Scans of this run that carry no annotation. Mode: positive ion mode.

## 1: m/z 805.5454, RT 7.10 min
      质荷比      相对强度
-------------------
   86.095        75
  146.983       132
  184.074       669
  185.075        43
  313.272        22
  548.314        31
  599.502        61
  600.511        47
  621.486       519
  622.489       194
  623.490        47
  625.517        40
  745.479       547
  746.479       174
  747.495        38
  803.554        25
  805.556       999

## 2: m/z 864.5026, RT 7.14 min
      质荷比      相对强度
-------------------
  137.052        72
  146.981       163
  314.301        93
  569.376        80
  599.498        83
  621.489       388
  622.474       105
  648.925        80
  745.478       279
  746.526        89
  782.546        91
  804.550       999
  805.564       392
  806.551       208
  861.577        91
  861.651        89
  862.514       815
  864.504       287

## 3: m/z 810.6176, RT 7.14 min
      质荷比      相对强度
-------------------
  184.073       999
  185.074        64
  747.488        48
  749.510        38
  806.560       130
  807.559        81
  808.586       426

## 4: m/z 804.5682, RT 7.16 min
      质荷比      相对强度
-------------------
   86.097       110
  146.982       294
  184.073       999
  185.075        58
  306.820        42
  313.270       118
  415.219        52
  489.234        54
  599.502       250
  600.512        75
  621.488       895
  622.489       276
  623.492       101
  626.528        58
  745.483       635
  746.488       384
  747.494       152
  802.617        50

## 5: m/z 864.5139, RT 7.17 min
      质荷比      相对强度
-------------------
  184.074       249
  264.243        93
  451.244        96
  621.495       186
  622.492       196
  713.377        93
  745.483       425
  746.496       143
  747.474       129
  782.581        96
  804.553       884
  805.558       311
  806.539        96
  806.574       136
  807.542       120
  808.584        88
  862.515       999
  864.505       595

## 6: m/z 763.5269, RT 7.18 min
      质荷比      相对强度
-------------------
  101.071        69
  184.073       999
  185.075        90
  627.531        37
  760.585       370
  761.589       193

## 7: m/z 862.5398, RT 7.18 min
      质荷比      相对强度
-------------------
  140.121        94
  166.919       102
  322.977        94
  381.185        97
  526.338        94
  569.360        86
  621.486       272
  622.487       102
  745.486       512
  746.488       237
  747.503       100
  803.436        86
  804.560       999
  805.557       705
  806.554       226
  858.073       102
  858.580       105
  859.189        92

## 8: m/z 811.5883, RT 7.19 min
      质荷比      相对强度
-------------------
  124.999        31
  184.073       999
  185.076        47
  625.509        51
  807.583        39
  808.582       456
  809.585       188
  811.597        73

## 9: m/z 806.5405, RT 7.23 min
      质荷比      相对强度
-------------------
  146.980        91
  184.073       416
  599.505        49
  600.502        33
  621.487       356
  622.489       141
  623.490        48
  625.513        31
  745.477       364
  746.482       139
  747.476        30
  804.462        46
  804.551       999

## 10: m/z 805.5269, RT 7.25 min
      质荷比      相对强度
-------------------
   86.095        79
  146.982       391
  184.074       999
  185.075        64
  269.227        57
  313.270        56
  489.243        61
  548.308        56
  599.497       198
  600.524        50
  621.484       960
  622.490       307
  623.492        66
  624.488        65
  745.476       968
  746.483       250
  749.506        66
  803.623        60

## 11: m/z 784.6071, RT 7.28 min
      质荷比      相对强度
-------------------
  184.073       999
  185.076        62
  782.568       534

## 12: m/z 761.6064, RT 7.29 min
      质荷比      相对强度
-------------------
  184.073       999

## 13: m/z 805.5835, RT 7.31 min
      质荷比      相对强度
-------------------
   86.096        36
  146.981       337
  184.073       999
  185.075        40
  313.273        86
  599.497       115
  600.506        46
  621.484       774
  622.490       226
  623.495        67
  625.512        60
  745.476       622
  746.489       242
  748.483        35
  749.493        44

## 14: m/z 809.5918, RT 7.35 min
      质荷比      相对强度
-------------------
  124.997        35
  146.982        87
  184.073       999
  185.078        49
  622.486        58
  623.486        45
  746.476        33
  749.516        40
  805.556       165
  806.560       105
  807.559        38
  807.624        31
  809.592       123

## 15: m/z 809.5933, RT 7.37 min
      质荷比      相对强度
-------------------
   86.096        31
  124.999        48
  146.981       138
  184.072       999
  185.077        56
  622.486        60
  623.496        34
  805.557       122
  806.559        99
  807.568        43
  809.588        84

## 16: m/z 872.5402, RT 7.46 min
      质荷比      相对强度
-------------------
  146.982       267
  184.074       113
  313.282        51
  489.240        52
  599.492        65
  621.486       658
  622.493       285
  745.484       480
  746.487       103
  747.499        62
  748.568        65
  804.552       999
  805.480        55
  805.552       511
  806.559       197
  808.573       106
  809.581        55
  872.541       535

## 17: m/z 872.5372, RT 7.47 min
      质荷比      相对强度
-------------------
   86.096       118
  146.982       279
  184.072        88
  599.535        45
  600.510        42
  621.484       410
  622.484       187
  623.495        46
  689.219        42
  745.473       227
  746.489        96
  747.490        51
  804.549       999
  805.557       365
  806.550       114
  807.553        43
  808.594       120
  872.539       384

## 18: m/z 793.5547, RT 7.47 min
      质荷比      相对强度
-------------------
   86.097        51
  120.968        66
  146.982       331
  164.006        91
  184.073       999
  185.073        58
  504.338        64
  542.490        90
  621.479       104
  622.492        55
  649.520        60
  726.562       120
  745.476        59
  782.564       163
  783.579       105
  789.616        50
  790.568       127
  791.543        61

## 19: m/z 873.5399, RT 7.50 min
      质荷比      相对强度
-------------------
   87.099       116
  126.056        95
  146.980       258
  158.960       137
  184.074       175
  286.008       102
  478.324       118
  489.235       123
  599.515       125
  621.491       213
  622.488       135
  745.481       414
  746.481       227
  804.556       999
  805.557       528
  806.558       137
  808.595        97
  873.534       159

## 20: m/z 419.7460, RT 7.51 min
      质荷比      相对强度
-------------------
  125.001       745
  176.987       360
  184.072       950
  185.013       999
  193.006       410
  209.048       426
  225.044       500
  229.039       631
  288.147       483
  358.185       360
  361.158       753
  362.175       393
  363.177       385
  378.967       360
  381.748       377
  400.274       393
  408.778       369
  409.272       385

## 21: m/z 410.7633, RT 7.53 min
      质荷比      相对强度
-------------------
   86.097       205
  106.972        66
  163.018        89
  180.982        79
  181.036        68
  204.122        68
  321.193        83
  337.199       240
  338.219       110
  343.194       999
  344.194       302
  346.206        70
  353.989        68
  357.223        79
  360.217        74
  361.205       329
  408.755       110
  410.764       250

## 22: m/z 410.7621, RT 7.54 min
      质荷比      相对强度
-------------------
  163.015       105
  240.096        81
  264.133        90
  319.171       142
  336.934        85
  337.196        90
  343.194       999
  344.196       305
  360.229        83
  360.762        88
  361.208       227
  362.207       222
  365.201       103
  371.771       169
  372.897        95
  380.280       110
  380.763        78
  410.765       173

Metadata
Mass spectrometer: maXis
Sample: run type: blank
Title: DrugMetabolism
Repository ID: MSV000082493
